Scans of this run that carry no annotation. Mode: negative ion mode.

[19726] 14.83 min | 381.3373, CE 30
mz,intensity
59.014,79
217.006,100
331.002,68

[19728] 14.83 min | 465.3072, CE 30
mz,intensity
56.953,19
59.014,100
63.920,16
134.169,18
405.292,23
435.898,19

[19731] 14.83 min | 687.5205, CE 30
mz,intensity
239.171,4
239.202,100
240.206,5
409.381,2
448.319,4
466.331,8
467.331,3

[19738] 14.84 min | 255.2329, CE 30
mz,intensity
87.009,1
255.233,100

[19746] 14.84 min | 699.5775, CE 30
mz,intensity
95.218,88
222.613,88
234.149,100

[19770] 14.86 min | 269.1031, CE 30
mz,intensity
123.143,100

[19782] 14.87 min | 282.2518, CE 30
mz,intensity
63.273,7
70.626,7
80.167,7
83.050,9
88.931,7
152.317,7
282.252,100

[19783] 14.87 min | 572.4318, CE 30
mz,intensity
63.930,2
116.959,2
233.154,3
281.904,2
572.432,100

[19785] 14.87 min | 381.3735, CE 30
mz,intensity
69.050,94
90.096,87
118.157,87
217.004,100
231.955,93

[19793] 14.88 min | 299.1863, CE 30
mz,intensity
59.014,100
125.063,34
205.061,35
217.004,71
299.189,89

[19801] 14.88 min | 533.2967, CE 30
mz,intensity
59.014,100
61.258,57
62.158,55
80.894,62
122.234,58
145.663,66

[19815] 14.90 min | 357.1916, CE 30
mz,intensity
57.035,29
59.014,100
143.072,53
357.188,68

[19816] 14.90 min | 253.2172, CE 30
mz,intensity
209.155,73
253.217,100

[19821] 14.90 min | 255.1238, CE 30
mz,intensity
97.065,82
255.125,100

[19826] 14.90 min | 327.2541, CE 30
mz,intensity
59.014,66
327.255,100

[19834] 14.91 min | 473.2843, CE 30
mz,intensity
52.960,6
59.014,26
165.111,7
228.192,7
473.283,100

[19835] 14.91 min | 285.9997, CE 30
mz,intensity
59.014,100
82.083,29
127.983,23

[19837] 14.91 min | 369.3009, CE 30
mz,intensity
57.889,43
59.014,80
84.938,43
263.315,45
342.848,48
369.306,100

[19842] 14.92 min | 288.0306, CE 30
mz,intensity
59.014,100
185.963,4
203.973,12
227.973,14
228.981,3

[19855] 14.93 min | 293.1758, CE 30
mz,intensity
193.161,100
236.106,32
249.187,62
275.240,27
293.178,60

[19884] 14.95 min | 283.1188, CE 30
mz,intensity
83.050,100

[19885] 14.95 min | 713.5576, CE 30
mz,intensity
147.017,4
169.850,3
265.217,100
265.253,5
279.233,62
279.268,4
281.249,5
466.333,12

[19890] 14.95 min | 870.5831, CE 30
mz,intensity
215.968,2
277.216,5
281.249,100
282.253,6
502.779,3
506.321,3
514.291,6
524.336,5
602.242,2
754.492,2
756.559,6
788.582,46
789.587,6
796.585,4

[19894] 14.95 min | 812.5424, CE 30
mz,intensity
140.012,3
259.887,2
267.235,4
269.249,28
281.249,100
282.252,4
295.262,2
307.264,45
403.264,13
466.300,3
471.929,2
730.543,18

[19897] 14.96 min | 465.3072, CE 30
mz,intensity
59.014,100
61.988,34
79.982,16

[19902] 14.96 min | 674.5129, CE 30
mz,intensity
144.917,6
194.151,5
227.202,100
228.205,8
446.300,10
464.317,7
674.508,7

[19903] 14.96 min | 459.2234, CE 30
mz,intensity
52.078,19
59.014,100
87.009,24
405.671,23

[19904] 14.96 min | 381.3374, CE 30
mz,intensity
121.029,17
132.829,16
243.808,20
293.955,16
381.332,100

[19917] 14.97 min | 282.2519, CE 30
mz,intensity
53.373,6
60.259,6
71.300,6
86.785,8
92.271,6
97.314,8
99.362,7
109.670,7
201.025,7
282.252,100

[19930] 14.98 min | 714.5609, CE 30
mz,intensity
253.219,3
265.217,100
266.221,6
267.233,2
279.233,20
448.318,4
466.331,9

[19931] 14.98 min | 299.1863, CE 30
mz,intensity
57.035,32
59.014,100
87.009,30
194.830,29
217.004,34
242.231,29
299.189,97

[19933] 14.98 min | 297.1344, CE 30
mz,intensity
215.092,100

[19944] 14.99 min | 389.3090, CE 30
mz,intensity
59.014,100
65.417,4
65.703,4
87.009,7
369.280,5

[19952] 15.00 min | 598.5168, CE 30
mz,intensity
377.596,88
388.556,100

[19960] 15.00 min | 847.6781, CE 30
mz,intensity
89.051,9
168.043,47
773.626,11
774.619,100

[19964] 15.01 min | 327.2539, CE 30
mz,intensity
59.014,61
113.061,24
309.250,23
327.257,100

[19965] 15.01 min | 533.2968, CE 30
mz,intensity
57.035,67
59.014,86
61.988,100
62.939,58
186.940,75

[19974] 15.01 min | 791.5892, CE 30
mz,intensity
98.033,5
100.933,7
145.024,6
203.181,7
257.228,15
281.250,17
282.253,25
283.256,12
301.218,100
311.296,67
331.662,6
427.834,6
508.340,14
791.593,17

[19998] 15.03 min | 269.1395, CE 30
mz,intensity
72.993,100

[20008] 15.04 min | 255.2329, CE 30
mz,intensity
87.009,1
255.233,100

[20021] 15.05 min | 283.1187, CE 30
mz,intensity
59.014,100

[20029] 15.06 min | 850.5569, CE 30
mz,intensity
110.888,2
140.012,4
168.043,4
283.264,33
303.235,5
305.203,3
305.249,100
306.255,8
394.722,3
480.311,7
768.555,20
769.560,6
775.632,6
776.638,10

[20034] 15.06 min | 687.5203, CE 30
mz,intensity
87.009,87
100.934,99
106.033,81
186.112,100
621.928,77

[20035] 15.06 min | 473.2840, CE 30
mz,intensity
59.014,27
81.730,6
91.915,6
121.368,7
319.476,6
473.283,100

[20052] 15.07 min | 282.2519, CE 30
mz,intensity
61.598,6
76.750,8
82.673,8
96.453,9
136.637,7
158.508,8
198.278,7
201.026,11
209.585,7
248.248,8
282.253,100

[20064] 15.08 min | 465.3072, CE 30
mz,intensity
55.953,13
59.014,100
61.988,19
111.011,13
350.072,13
405.288,37

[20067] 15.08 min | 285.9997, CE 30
mz,intensity
59.014,100
151.006,24
187.892,19
203.951,20

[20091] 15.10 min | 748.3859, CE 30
mz,intensity
103.738,91
117.770,97
126.587,100
131.584,97
134.504,92
270.251,92
533.151,97

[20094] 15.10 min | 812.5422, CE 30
mz,intensity
253.217,29
267.234,69
269.249,22
279.231,19
281.250,100
283.264,34
295.263,18
307.128,17
307.265,36
308.268,36
595.640,18
670.954,17
711.764,16
730.540,45

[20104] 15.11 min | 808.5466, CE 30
mz,intensity
208.894,16
281.250,100
453.522,14
726.546,29

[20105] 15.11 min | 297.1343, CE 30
mz,intensity
207.105,100

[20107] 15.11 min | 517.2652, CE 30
mz,intensity
59.014,100
60.031,36
78.706,40
100.843,40
198.318,46
225.643,45
297.066,43

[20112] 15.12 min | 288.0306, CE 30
mz,intensity
59.014,100
185.963,5
203.973,12
227.973,17
228.982,6

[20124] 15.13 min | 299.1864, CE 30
mz,intensity
51.068,34
59.014,100
87.009,45
217.004,90
299.189,94

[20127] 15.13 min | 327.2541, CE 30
mz,intensity
55.066,22
59.014,65
87.009,34
113.061,26
138.827,21
209.123,22
309.249,24
327.257,100

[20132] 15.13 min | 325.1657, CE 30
mz,intensity
50.993,88
107.003,97
139.076,84
191.785,93
279.181,84
281.211,100
325.165,100

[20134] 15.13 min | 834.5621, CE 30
mz,intensity
98.118,11
202.893,11
281.249,22
295.265,11
303.233,100
304.239,25
752.557,22
771.439,11
808.865,11

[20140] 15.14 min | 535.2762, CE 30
mz,intensity
59.014,97
88.050,91
113.061,100
321.073,93

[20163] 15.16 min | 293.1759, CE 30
mz,intensity
62.464,29
63.560,29
193.160,100
249.186,54
293.179,77

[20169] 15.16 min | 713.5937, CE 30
mz,intensity
265.219,66
279.235,100
314.048,60
404.480,55

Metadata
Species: Caenorhabditis elegans
Instrument: Thermo Orbitrap ID-X Tribrid
Material: whole worms (day 1 adults)
Medium: NGM plates with OP50, 51 mM NaCl
Method: negative mode lipidomics, C18
Time: day 1 adult
Genotype: osm-8(dr170) mutant
Run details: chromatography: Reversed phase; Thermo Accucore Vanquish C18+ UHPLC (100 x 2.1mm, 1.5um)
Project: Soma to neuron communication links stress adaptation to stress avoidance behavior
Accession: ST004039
